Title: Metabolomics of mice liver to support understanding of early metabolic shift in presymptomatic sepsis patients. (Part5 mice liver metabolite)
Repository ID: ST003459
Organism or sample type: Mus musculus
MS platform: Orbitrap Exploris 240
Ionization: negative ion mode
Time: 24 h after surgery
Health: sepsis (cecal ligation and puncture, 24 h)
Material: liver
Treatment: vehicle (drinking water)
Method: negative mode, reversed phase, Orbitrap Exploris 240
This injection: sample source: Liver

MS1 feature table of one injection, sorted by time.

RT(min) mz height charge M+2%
1.47 417.917 2.6e5 1 -
1.47 283.078 2.4e5 - -
1.47 267.994 1.6e5 - -
1.47 249.958 1.6e5 - -
1.47 388.058 1.5e5 - -
1.47 203.067 1.1e5 - -
1.47 229.937 1.0e5 - -
1.47 142.051 9.2e4 - -
1.47 266.088 8.8e4 - -
1.47 324.094 8.5e4 - -
1.47 241.926 7.8e4 - -
1.47 258.979 7.0e4 - -
1.47 251.955 6.1e4 - -
1.47 215.997 5.2e4 - -
1.47 186.934 4.7e4 - -
1.47 384.072 4.3e4 - -
1.47 239.999 4.1e4 - -
1.48 239.930 1.3e5 - -
1.48 119.035 1.1e5 - -
1.48 580.851 4.1e4 - -
1.50 230.023 4.6e4 - -
1.51 308.971 2.6e5 1 33
1.51 220.083 2.5e5 1 -
1.51 319.000 2.2e5 - -
1.51 365.005 2.0e5 1 -
1.51 380.924 1.8e5 - -
1.51 382.921 1.7e5 - -
1.51 247.962 1.7e5 - -
1.51 197.808 1.1e5 - -
1.51 195.811 9.0e4 - -
1.51 170.833 8.4e4 - -
1.51 303.922 8.2e4 - -
1.51 367.954 8.0e4 - -
1.51 257.819 8.0e4 - -
1.51 336.052 7.6e4 - -
1.51 348.941 6.3e4 - -
1.51 384.918 5.9e4 - -
1.51 168.836 5.5e4 - -
1.51 342.952 4.8e4 - -
1.52 207.837 2.7e5 - -
1.52 205.840 2.6e5 - -
1.52 219.845 1.5e5 - -
1.52 229.874 1.3e5 - -
1.52 221.843 1.1e5 - -
1.52 183.848 1.1e5 - -
1.52 163.847 9.9e4 - -
1.52 199.899 9.5e4 - -
1.52 136.910 9.2e4 - -
1.52 187.874 8.3e4 - -
1.52 238.875 7.5e4 - -
1.52 129.867 6.8e4 - -
1.52 153.913 6.2e4 - -
1.52 98.907 3.7e4 - -
1.53 197.902 2.6e5 - -
1.53 137.899 2.4e5 - -
1.53 161.850 9.9e4 - -
1.53 219.863 8.4e4 - -
1.53 209.834 8.3e4 - -
1.53 123.902 7.7e4 - -
1.53 223.902 6.8e4 - -
1.53 148.879 6.5e4 - -
1.53 228.846 5.6e4 - -
1.53 248.904 5.4e4 - -
1.53 213.873 5.4e4 - -
1.53 133.907 4.5e4 - -
1.53 169.907 3.7e4 - -
1.53 240.872 3.6e4 - -
1.54 170.941 1.6e5 - -
1.54 233.930 1.3e5 - -
1.54 343.995 1.0e5 - -
1.54 154.947 7.5e4 - -
1.54 233.078 5.3e4 - -
1.54 200.933 3.7e4 - -
1.55 160.062 1.9e5 - -
1.55 216.099 1.8e5 - -
1.55 261.073 1.8e5 - -
1.55 188.942 1.6e5 1 -
1.55 149.046 1.6e5 - -
1.55 208.986 1.6e5 - -
1.55 142.999 1.6e5 - -
1.55 479.000 1.5e5 - -
1.55 130.062 1.3e5 - -
1.55 243.062 1.3e5 - -
1.55 203.067 1.2e5 - -
1.55 229.937 1.2e5 - -
1.55 157.931 9.7e4 - -
1.55 185.947 7.8e4 - -
1.55 159.077 7.6e4 - -
1.55 304.115 6.6e4 - -
1.55 185.057 6.2e4 - -
1.55 403.183 6.1e4 - -
1.55 102.020 5.2e4 - -
1.55 210.983 4.9e4 - -
1.55 141.936 4.7e4 - -
1.55 250.003 4.4e4 - -
1.55 299.919 4.4e4 - -
1.57 254.015 2.6e5 - -
1.57 287.002 2.5e5 1 -
1.57 129.019 2.0e5 - -
1.57 111.009 1.7e5 - -
1.57 355.009 1.1e5 - -
1.57 289.937 1.1e5 - -
1.57 279.908 9.5e4 - -
1.57 325.913 9.0e4 - -
1.57 335.942 6.5e4 - -
1.57 85.030 6.3e4 - -
1.57 236.005 5.7e4 - -
1.58 315.885 2.0e5 - -
1.58 317.882 1.2e5 - -
1.58 253.131 7.4e4 - -
1.60 221.902 2.8e5 - -
1.60 257.879 1.5e5 - -
1.60 259.876 1.1e5 - -
1.60 331.948 1.0e5 - -
1.60 177.913 9.4e4 - -
1.60 223.901 9.2e4 - -
1.60 71.014 9.2e4 - -
1.60 390.870 8.4e4 - -
1.60 215.937 8.1e4 - -
1.60 159.011 8.1e4 - -
1.60 232.939 7.8e4 - -
1.60 227.937 7.4e4 - -
1.60 143.952 6.9e4 - -
1.60 373.867 3.9e4 - -
1.61 125.018 1.5e5 - -
1.61 339.838 1.2e5 - -
1.61 222.910 1.1e5 - -
1.61 228.081 8.3e4 - -
1.61 224.907 3.6e4 - -
1.63 207.051 1.4e5 - -
1.63 173.057 4.2e4 - -
1.64 255.822 1.1e5 - -
1.65 221.842 1.3e5 - -
1.65 257.819 9.6e4 - -
1.65 265.851 4.8e4 - -
1.68 219.863 1.3e5 - -
1.68 100.934 1.1e5 - -
1.68 238.875 1.1e5 - -
1.68 129.867 1.0e5 - -
1.68 144.923 5.6e4 - -
1.68 220.909 4.4e4 - -
1.68 210.879 3.7e4 - -
1.69 189.871 8.4e4 - -
1.69 275.919 5.4e4 - -
1.69 230.843 4.0e4 - -
1.69 285.853 3.6e4 - -
1.70 219.845 1.8e5 - -
1.70 199.899 1.2e5 - -
1.70 213.873 6.6e4 - -
1.70 125.899 3.7e4 - -
1.71 161.850 1.5e5 - -
1.71 187.874 1.2e5 - -
1.71 153.913 1.0e5 - -
1.71 228.846 5.5e4 - -
1.71 146.046 4.0e4 - -
1.71 242.887 4.0e4 - -
1.73 209.834 1.3e5 - -
1.73 283.856 4.9e4 - -
1.74 163.847 1.5e5 - -
1.74 123.902 1.3e5 - -
1.74 293.885 7.8e4 - -
1.74 248.904 7.6e4 - -
1.74 123.878 6.7e4 - -
1.74 265.890 6.2e4 - -
1.74 143.884 5.5e4 - -
1.74 165.844 4.9e4 - -
1.74 169.907 4.9e4 - -
1.74 496.790 4.2e4 - -
1.74 145.881 4.1e4 - -
1.75 163.941 1.5e5 - -
1.75 511.793 9.6e4 - -
1.75 465.787 8.3e4 - -
1.75 303.912 5.9e4 - -
1.75 656.715 5.3e4 1 -
1.75 252.916 5.2e4 - -
1.75 338.859 5.0e4 - -
1.75 352.854 4.8e4 - -
1.75 315.864 3.9e4 - -
1.75 498.785 3.6e4 - -
1.76 201.136 1.3e5 - -
1.76 128.878 1.0e5 - -
1.76 344.866 7.4e4 1 -
1.77 229.874 1.8e5 - -
1.77 180.900 1.6e5 - -
1.77 336.859 1.5e5 - -
1.77 239.903 1.2e5 - -
1.77 307.856 1.1e5 - -
1.77 180.973 1.1e5 - -
1.77 231.871 7.5e4 - -
1.77 196.073 5.9e4 - -
1.77 257.914 5.9e4 - -
1.77 326.830 5.9e4 - -
1.77 182.897 5.5e4 - -
1.77 98.907 4.9e4 - -
1.77 334.838 4.5e4 - -
1.77 453.786 4.4e4 - -
1.79 230.115 1.6e5 - -
1.79 461.795 4.2e4 - -
1.80 133.907 8.4e4 - -
1.80 91.912 6.1e4 - -
1.80 226.900 4.6e4 - -
1.80 463.793 4.4e4 1 -
1.80 141.913 4.1e4 - -
1.81 304.869 1.8e5 - -
1.81 254.982 1.2e5 - -
1.81 160.893 5.3e4 - -
1.82 158.908 5.4e4 - -
1.83 400.055 2.8e5 - -
1.83 446.060 2.6e5 - -
1.83 419.933 2.6e5 1 -
1.83 361.136 2.3e5 - -
1.83 250.965 2.1e5 - -
1.83 328.982 1.8e5 - -
1.83 240.937 1.2e5 - -
1.83 241.944 1.2e5 - -
1.83 582.866 9.7e4 1 -
1.83 143.935 9.6e4 - -
1.83 307.000 9.4e4 - -
1.83 253.970 9.0e4 - -
1.83 373.927 8.7e4 - -
1.83 653.940 8.2e4 - -
1.83 252.962 7.9e4 - -
1.83 349.868 7.9e4 1 -
1.83 205.968 7.8e4 - -
1.83 242.015 7.6e4 - -
1.83 318.953 7.1e4 - -
1.83 407.932 7.0e4 - -
1.83 242.933 6.9e4 - -
1.83 258.999 6.9e4 - -
1.83 329.989 6.7e4 - -
1.83 319.961 6.7e4 - -
1.83 103.920 6.6e4 - -
1.83 374.987 6.5e4 - -
1.83 213.918 6.3e4 - -
1.83 232.041 5.9e4 - -
1.83 243.941 5.9e4 - -
1.83 303.005 5.6e4 - -
1.83 273.972 5.5e4 - -
1.83 229.937 5.1e4 - -
1.83 289.957 4.9e4 - -
1.83 378.929 4.9e4 - -
1.83 89.941 4.6e4 - -
1.83 218.012 4.4e4 - -
1.83 87.925 3.9e4 - -
1.83 226.996 3.6e4 - -
1.83 276.913 3.6e4 - -
1.84 126.881 2.0e5 - -
1.84 101.941 1.1e5 - -
1.84 149.887 4.1e4 - -
1.84 416.142 4.0e4 - -
1.86 170.871 1.6e5 - -
1.86 136.910 1.4e5 - -
1.86 276.139 1.4e5 - -
1.86 128.878 1.3e5 - -
1.86 172.868 1.2e5 - -
1.86 162.893 1.0e5 - -
1.86 193.877 5.3e4 - -
1.86 138.907 5.2e4 - -
1.86 248.887 5.0e4 - -
1.86 153.900 4.4e4 - -
1.87 665.215 1.3e5 1 -
1.87 711.221 1.2e5 1 -
1.87 159.894 5.2e4 - -
1.87 156.895 5.2e4 - -
1.87 207.976 3.9e4 - -
1.88 246.965 3.9e4 - -
1.88 190.888 3.8e4 - -
1.89 494.790 5.2e4 - -
1.89 210.885 5.2e4 - -
1.89 346.865 3.8e4 - -
1.90 381.091 6.3e4 - -
1.90 212.882 4.6e4 - -
1.91 348.859 1.7e5 - -
1.91 163.847 1.5e5 - -
1.91 161.850 1.3e5 - -
1.91 209.834 1.1e5 - -
1.91 199.899 1.1e5 - -
1.91 219.863 9.9e4 - -
1.91 187.873 9.3e4 - -
1.91 238.875 9.1e4 - -
1.91 223.902 8.1e4 - -
1.91 228.846 7.2e4 - -
1.91 248.904 7.2e4 - -
1.91 148.879 6.7e4 - -
1.91 303.913 5.8e4 - -
1.91 265.890 5.4e4 - -
1.91 348.026 5.3e4 - -
1.91 265.851 5.2e4 - -
1.91 220.909 4.6e4 - -
1.91 275.919 4.5e4 - -
1.91 165.844 4.3e4 - -
1.93 229.874 2.1e5 - -
1.93 272.173 1.9e5 - -
1.93 304.984 1.1e5 - -
1.93 134.988 9.8e4 - -
1.93 221.947 5.0e4 - -
1.93 275.880 3.7e4 - -
1.94 164.836 2.2e5 - -
1.94 183.848 1.4e5 - -
1.94 187.861 1.4e5 - -
1.94 272.958 1.4e5 - -
1.94 305.992 1.3e5 - -
1.94 258.978 1.1e5 - -
1.94 197.808 1.0e5 - -
1.94 128.035 9.9e4 - -
1.94 170.833 9.8e4 - -
1.94 189.858 9.4e4 - -
1.94 339.838 9.1e4 1 -
1.94 185.845 8.1e4 - -
1.94 238.858 7.8e4 - -
1.94 240.855 5.6e4 - -
1.94 197.890 5.0e4 - -
1.94 199.805 4.7e4 - -
1.95 256.955 1.1e5 - -
1.95 172.830 5.5e4 - -
1.95 210.950 4.0e4 - -
1.96 281.046 2.1e5 - -
1.96 335.999 8.9e4 - -
1.96 168.836 6.6e4 - -
1.96 483.925 6.1e4 - -
1.96 376.136 5.6e4 - -
1.97 157.872 2.9e5 - -
1.97 353.913 2.9e5 1 94
1.97 321.930 2.6e5 1 -
1.97 340.943 2.5e5 1 37
1.97 136.863 1.8e5 - -
1.97 395.953 1.6e5 1 31
1.97 315.941 1.5e5 - -
1.97 405.982 1.3e5 - -
1.97 325.970 1.1e5 - -
1.97 350.971 1.0e5 - -
1.97 357.907 8.8e4 - -
1.97 239.077 8.5e4 - -
1.97 159.869 7.8e4 - -
1.97 331.199 6.7e4 - -
1.97 437.919 6.6e4 - -
1.97 438.926 6.3e4 - -
1.97 377.948 5.0e4 - -
1.97 229.048 4.7e4 - -
1.97 387.977 4.0e4 - -
1.97 376.920 3.6e4 - -
1.98 228.960 3.8e4 - -
1.99 267.848 3.7e4 - -
2.01 219.845 2.1e5 - -
2.01 221.842 1.6e5 - -
2.01 255.822 1.1e5 - -
2.01 257.819 9.9e4 - -
2.01 259.816 3.8e4 - -
2.02 195.811 8.2e4 - -
2.02 230.843 4.3e4 - -
2.02 210.879 3.9e4 - -
2.03 163.847 1.8e5 - -
2.03 100.934 1.7e5 - -
2.03 161.850 1.6e5 - -
2.03 209.834 1.5e5 - -
2.03 129.936 1.5e5 - -
2.03 187.874 1.4e5 - -
2.03 129.867 1.3e5 - -
2.03 238.875 1.1e5 - -
2.03 189.870 9.9e4 - -
2.03 173.926 7.5e4 - -
2.03 293.885 7.3e4 - -
2.03 231.871 7.1e4 - -
2.03 144.923 6.6e4 - -
2.03 228.846 6.3e4 - -
2.03 133.907 6.3e4 - -
2.03 165.844 6.0e4 - -
2.03 248.903 5.7e4 - -
2.03 275.918 5.6e4 - -
2.03 119.907 5.5e4 - -
2.03 85.947 4.3e4 - -
2.03 145.881 4.3e4 - -
2.03 240.872 3.9e4 - -
2.03 285.853 3.7e4 - -
2.04 199.899 1.4e5 - -
2.04 219.863 1.4e5 - -
2.04 123.902 1.1e5 - -
2.04 153.913 9.9e4 - -
2.04 179.936 9.8e4 - -
2.04 511.792 9.3e4 1 -
2.04 223.902 8.7e4 - -
2.04 465.787 8.1e4 - -
2.04 123.878 7.7e4 - -
2.04 213.873 7.2e4 - -
2.04 148.879 6.8e4 - -
2.04 656.715 5.7e4 - -
2.04 265.890 5.5e4 - -
2.04 91.912 5.4e4 - -
2.04 252.916 5.2e4 - -
2.04 453.786 4.4e4 1 49
2.04 169.907 4.1e4 - -
2.04 308.864 3.6e4 - -
2.08 215.886 1.9e5 - -
2.08 241.974 6.8e4 - -
2.08 171.896 4.6e4 - -
2.08 249.055 4.5e4 - -
2.09 203.014 1.8e5 - -
2.09 180.917 1.7e5 - -
2.09 229.972 1.7e5 - -
2.09 221.012 1.3e5 - -
